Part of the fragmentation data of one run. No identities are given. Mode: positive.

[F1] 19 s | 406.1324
# m/z height
1 406.1322 1000
2 356.3925 66
3 132.8339 61
4 129.1022 249
5 84.0812 258

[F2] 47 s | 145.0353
# m/z height
1 126.9558 32
2 122.0194 1000
3 121.9663 465
4 112.1120 32
5 103.9560 35
6 102.9704 148
7 97.0078 64
8 84.9599 571
9 72.0810 136
10 62.9296 62

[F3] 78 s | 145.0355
# m/z height
1 122.0194 1000
2 121.9663 530
3 120.9811 33
4 103.9560 65
5 102.9707 85
6 97.0082 62
7 84.9599 577
8 72.0813 31
9 62.9297 72

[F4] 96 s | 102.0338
# m/z height
1 97.0077 109
2 84.9599 1000
3 74.0605 40
4 71.9522 148
5 60.9581 40
6 60.0449 39
7 56.9653 199

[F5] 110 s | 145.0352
# m/z height
1 122.0193 1000
2 121.9662 671
3 103.9557 95
4 102.9703 92
5 97.0083 61
6 85.9637 21
7 84.9599 490
8 62.9294 98

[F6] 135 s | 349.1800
# m/z height
1 349.1833 1000
2 336.9407 67
3 182.7832 59
4 157.0973 80
5 129.1033 62
6 86.0967 103
7 72.0813 60
8 70.0655 136
9 59.9880 47
10 51.9988 47

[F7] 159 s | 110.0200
# m/z height
1 96.0096 91
2 88.0048 44
3 87.0042 1000
4 81.0704 49
5 77.9991 100
6 72.9377 25
7 67.0547 87
8 55.0549 20

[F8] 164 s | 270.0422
# m/z height
1 248.1585 53
2 247.0263 1000
3 229.0169 120
4 153.1245 61
5 81.0702 65

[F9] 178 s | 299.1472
# m/z height
1 299.1455 1000
2 253.1954 257
3 225.1638 60
4 147.1171 75
5 58.0787 47

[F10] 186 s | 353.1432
# m/z height
1 353.1469 1000
2 228.0614 315
3 90.0034 59
4 71.9916 56
5 65.0581 53

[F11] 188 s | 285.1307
# m/z height
1 285.1307 1000
2 267.2111 46
3 242.1184 168
4 183.0304 44
5 157.1022 36
6 145.1019 57
7 66.9984 30

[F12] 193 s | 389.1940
# m/z height
1 389.1903 1000
2 371.1834 116
3 111.8493 66
4 59.9031 55
5 52.9013 47

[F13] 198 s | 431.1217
# m/z height
1 431.1237 31
2 389.2314 106
3 349.1506 158
4 225.0706 46
5 224.0881 50
6 224.0660 1000
7 99.0799 32
8 95.0857 29
9 86.0966 101
10 70.0656 32

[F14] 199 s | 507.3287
# m/z height
1 507.3294 1000
2 473.0249 73
3 366.0257 72
4 208.8959 63
5 163.1237 61
6 102.0405 61
7 86.0967 106
8 81.0614 53

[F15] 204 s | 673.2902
# m/z height
1 673.2944 97
2 469.2593 46
3 345.1765 113
4 344.1732 1000
5 343.1657 341
6 285.1599 62
7 271.1439 21
8 126.0916 21

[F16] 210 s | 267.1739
# m/z height
1 267.1774 1000
2 255.9064 73
3 249.1651 402
4 207.1188 134
5 193.1009 74
6 180.9486 77

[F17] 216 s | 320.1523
# m/z height
1 301.1541 92
2 274.1639 79
3 273.1595 191
4 195.0850 136
5 194.0813 576
6 167.0898 219
7 166.0864 905
8 149.0796 199
9 148.0758 1000
10 124.0760 58

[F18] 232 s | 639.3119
# m/z height
1 639.3141 72
2 514.2286 315
3 470.2376 135
4 390.1478 51
5 389.1452 453
6 346.1580 98
7 345.1552 1000
8 337.1492 59
9 224.0661 864
10 212.0661 625

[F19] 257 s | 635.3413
# m/z height
1 332.1678 105
2 331.1629 1000
3 327.1680 117
4 206.0787 158
5 204.0633 127
6 202.0842 328
7 148.0732 151
8 140.0688 23

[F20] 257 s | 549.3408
# m/z height
1 549.3405 257
2 425.2676 95
3 424.2592 77
4 301.1869 123
5 300.1829 1000
6 299.1752 445
7 285.1575 29
8 227.1551 32

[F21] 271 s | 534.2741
# m/z height
1 534.2755 115
2 511.2580 969
3 493.2491 248
4 465.2524 477
5 448.2475 98
6 447.2433 945
7 429.2324 525
8 411.2214 202
9 362.2329 1000
10 344.2231 93

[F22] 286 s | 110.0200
# m/z height
1 96.0094 77
2 88.0045 41
3 87.0042 1000
4 86.0064 31
5 81.0701 34
6 77.9991 152
7 67.0547 141

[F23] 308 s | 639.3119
# m/z height
1 449.2594 104
2 415.2822 79
3 347.1343 209
4 337.1507 186
5 335.1343 717
6 315.1684 37
7 313.1539 140
8 225.0695 52
9 224.0662 1000
10 212.0666 189

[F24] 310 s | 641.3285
# m/z height
1 641.3257 25
2 349.1501 122
3 338.1531 63
4 337.1500 635
5 315.1677 182
6 225.0697 56
7 224.0661 1000
8 212.0661 338
9 202.0841 21

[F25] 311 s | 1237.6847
# m/z height
1 463.7991 77
2 337.1502 527
3 327.1643 87
4 316.1722 99
5 315.1678 908
6 224.0662 1000
7 212.0659 126
8 202.0840 710
9 148.0725 92
10 91.9116 82

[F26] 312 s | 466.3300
# m/z height
1 418.3314 33
2 357.1151 103
3 339.1093 30
4 275.0370 162
5 176.1611 31
6 157.1017 33
7 135.8522 30
8 105.0701 35
9 92.0528 206
10 75.0266 1000

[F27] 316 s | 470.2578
# m/z height
1 448.2456 160
2 447.2423 1000
3 430.2364 38
4 429.2317 292
5 80.9484 49

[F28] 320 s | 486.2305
# m/z height
1 463.2169 152
2 446.2044 94
3 445.2046 1000
4 317.0579 94
5 300.7513 84
6 293.8349 68
7 269.8713 80
8 154.9470 73
9 119.0857 69
10 91.9108 100

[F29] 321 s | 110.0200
# m/z height
1 96.0094 96
2 90.9478 29
3 88.0042 63
4 87.0042 1000
5 86.0063 25
6 81.0702 40
7 77.9991 130
8 67.0547 93

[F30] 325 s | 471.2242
# m/z height
1 471.2214 31
2 465.2516 88
3 448.2437 92
4 447.2430 192
5 436.2506 98
6 435.2483 1000
7 429.2318 88
8 413.2670 96
9 109.1015 22
10 80.9481 607

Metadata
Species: Rattus norvegicus
Mass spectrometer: Q Exactive
Study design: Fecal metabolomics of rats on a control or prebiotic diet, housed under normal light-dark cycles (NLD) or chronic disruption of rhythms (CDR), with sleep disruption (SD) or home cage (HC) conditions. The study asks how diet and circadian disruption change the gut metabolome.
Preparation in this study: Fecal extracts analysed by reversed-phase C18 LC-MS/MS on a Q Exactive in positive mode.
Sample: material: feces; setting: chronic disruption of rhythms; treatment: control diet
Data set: ONR Primary - Rat - fecal
